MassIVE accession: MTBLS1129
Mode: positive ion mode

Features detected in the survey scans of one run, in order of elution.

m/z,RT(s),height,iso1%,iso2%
330.204,162,5.2e3,-,-
629.897,162,4.3e3,-,-
948.210,162,2.5e4,97,-
758.573,162,2.3e4,69,-
766.562,162,1.5e4,-,-
948.964,162,1.3e4,-,-
766.360,162,1.2e4,-,-
766.766,162,1.0e4,-,-
947.959,162,1.0e4,-,-
766.961,162,8.4e3,-,-
766.163,162,6.2e3,76,-
957.948,162,6.1e3,60,-
793.380,162,6.0e3,-,-
793.183,162,5.8e3,-,-
957.703,162,5.5e3,102,-
830.802,162,4.5e3,-,-
793.586,162,4.1e3,-,-
346.196,163,6.3e3,-,-
749.372,163,5.3e3,-,-
583.903,163,5.3e3,-,-
486.589,163,4.6e3,65,-
465.924,163,4.5e3,-,-
486.421,163,3.9e3,128,-
516.311,163,8.6e3,55,-
511.507,163,7.4e3,76,-
583.503,163,4.4e3,-,-
681.672,163,4.1e3,125,-
255.945,164,1.3e4,-,-
573.310,164,4.5e3,51,-
736.165,164,1.6e4,-,-
735.968,164,1.3e4,14,-
919.954,164,7.6e3,-,-
919.699,164,7.0e3,79,-
736.565,164,6.5e3,-,-
332.217,164,1.4e4,-,-
622.797,164,1.4e4,62,-
413.883,165,1.3e4,65,-
478.241,165,6.8e3,-,-
478.490,165,6.0e3,-,-
721.960,165,5.1e3,-,-
620.318,165,4.8e3,-,-
239.966,165,7.8e3,-,-
721.762,165,3.9e3,-,-
538.785,165,1.9e4,-,-
415.253,165,1.6e4,-,-
538.530,165,1.4e4,88,-
539.283,165,6.0e3,-,-
431.232,165,6.0e3,-,-
431.029,165,4.9e3,-,-
453.207,165,4.5e3,-,-
300.199,166,1.8e4,34,-
384.876,166,5.7e3,57,-
525.667,166,6.2e3,-,-
526.269,166,5.0e3,-,-
343.131,166,8.5e3,-,-
525.868,166,7.9e3,-,-
526.065,166,6.3e3,-,-
657.078,166,5.1e3,-,-
656.830,166,4.1e3,114,-
583.312,167,1.5e4,100,-
437.989,167,9.7e3,-,-
356.685,167,6.4e3,-,-
416.199,167,5.3e3,46,-
528.282,167,3.9e3,121,-
255.942,167,1.3e4,-,-
544.628,167,6.5e3,93,-
442.925,167,9.9e3,85,-
443.626,167,5.8e3,-,-
882.564,167,5.5e3,49,-
663.881,167,4.5e3,73,-
294.861,167,4.1e3,-,-
451.217,167,3.9e3,-,-
441.786,167,8.7e3,52,-
481.495,167,5.6e3,-,-
451.212,167,4.4e3,-,-
328.222,168,1.0e4,-,-
231.907,168,6.2e3,-,-
481.746,168,5.8e3,-,-
245.135,168,5.2e3,-,-
218.977,168,4.4e3,-,-
447.597,168,4.0e3,62,-
462.254,168,1.1e4,-,-
429.729,169,2.2e4,-,-
443.720,169,1.6e4,-,-
398.704,169,6.7e3,42,-
598.279,169,5.2e3,84,-
603.601,169,5.0e3,103,-
430.229,169,4.9e3,-,-
548.280,169,4.8e3,31,-
429.483,169,2.2e4,50,-
590.955,169,1.6e4,94,-
443.470,169,1.6e4,51,-
866.950,169,9.1e3,91,-
434.732,169,8.3e3,-,-
585.632,169,7.9e3,115,-
593.312,169,7.2e3,55,-
257.975,169,5.5e3,-,-
218.974,169,4.4e3,-,-
554.300,169,4.3e3,94,-
273.095,169,4.1e3,-,-
520.283,169,4.0e3,31,-
236.073,169,3.9e3,-,-
469.257,170,1.8e4,-,-
498.945,170,5.7e3,94,-
463.690,170,4.8e3,-,-
497.234,170,4.4e3,-,-
888.424,170,4.2e3,48,-
309.468,170,4.0e3,-,-
235.181,171,9.6e3,-,-
459.280,171,8.2e3,-,-
431.996,171,6.6e3,22,-
231.904,171,5.3e3,-,-
307.483,171,1.5e4,24,-
451.991,171,1.3e4,-,-
451.740,171,1.3e4,52,-
601.986,171,1.1e4,105,-
257.979,171,5.3e3,-,-
433.945,172,1.2e4,57,-
526.308,172,9.0e3,56,-
506.932,172,6.8e3,87,-
554.265,172,6.8e3,72,-
847.905,172,6.2e3,90,-
434.193,172,1.1e4,-,-
578.253,172,8.3e3,94,-
479.738,172,7.8e3,-,-
638.314,172,2.1e4,95,-
479.493,172,1.9e4,-,-
937.986,172,1.2e4,114,-
632.991,172,8.9e3,120,-
454.240,172,8.3e3,66,-
465.248,172,7.8e3,-,-
488.724,172,7.7e3,-,-
464.998,172,7.3e3,64,-
519.784,172,6.7e3,-,-
383.595,172,6.6e3,-,-
650.963,172,6.5e3,101,-
645.641,172,6.2e3,109,-
488.475,172,6.2e3,60,-
383.394,172,5.5e3,-,-
639.312,172,5.3e3,46,-
322.351,172,3.9e3,-,-
322.556,172,3.9e3,-,-
690.358,172,3.8e3,-,-
393.955,173,2.7e4,-,-
402.688,173,2.2e4,43,-
402.941,173,1.9e4,-,-
474.909,173,1.7e4,123,-
785.394,173,1.7e4,95,-
536.583,173,1.7e4,81,-
360.187,173,5.2e3,45,-
804.366,173,4.4e3,87,-
549.232,173,4.1e3,98,-
491.756,173,4.6e3,-,-
257.975,174,5.3e3,-,-
407.456,174,5.5e3,41,-
407.708,174,5.0e3,-,-
462.743,174,5.6e3,48,-
503.307,175,5.7e3,-,-
218.974,175,4.5e3,-,-
592.641,175,7.7e3,89,-
591.785,175,7.2e3,67,-
572.814,176,1.9e4,21,-
331.650,176,8.6e3,39,-
583.802,176,7.3e3,51,-
394.860,176,9.1e3,50,-
564.819,176,8.8e3,36,-
605.352,176,5.5e3,33,-
541.287,176,4.6e3,62,-
506.762,176,4.5e3,89,-
634.072,177,6.3e3,48,-
591.277,177,6.3e3,-,-
633.820,177,5.4e3,84,-
322.151,177,4.8e3,-,-
506.513,177,4.1e3,-,-
434.218,177,4.3e3,-,-
599.839,177,1.6e4,59,-
671.814,177,1.1e4,76,-
571.322,177,6.9e3,57,-
118.065,177,6.6e3,-,-
460.862,177,6.5e3,80,-
345.901,177,5.2e3,-,-
433.967,177,4.8e3,56,-
412.874,177,4.3e3,-,-
562.790,178,4.0e3,70,-
569.314,178,1.9e4,24,-
606.843,178,6.3e3,68,-
381.849,178,5.6e3,-,-
497.775,179,5.0e3,76,-
360.213,179,4.5e3,-,-
374.228,179,6.3e3,-,-
276.126,179,6.1e3,-,-
498.022,179,5.6e3,-,-
459.983,179,1.9e4,-,-
468.714,179,1.2e4,65,-
624.953,179,7.2e3,-,-
185.113,179,5.3e3,-,-
257.975,179,5.0e3,-,-
535.608,179,4.7e3,65,-
437.253,179,4.5e3,34,-
917.452,179,4.3e3,107,-
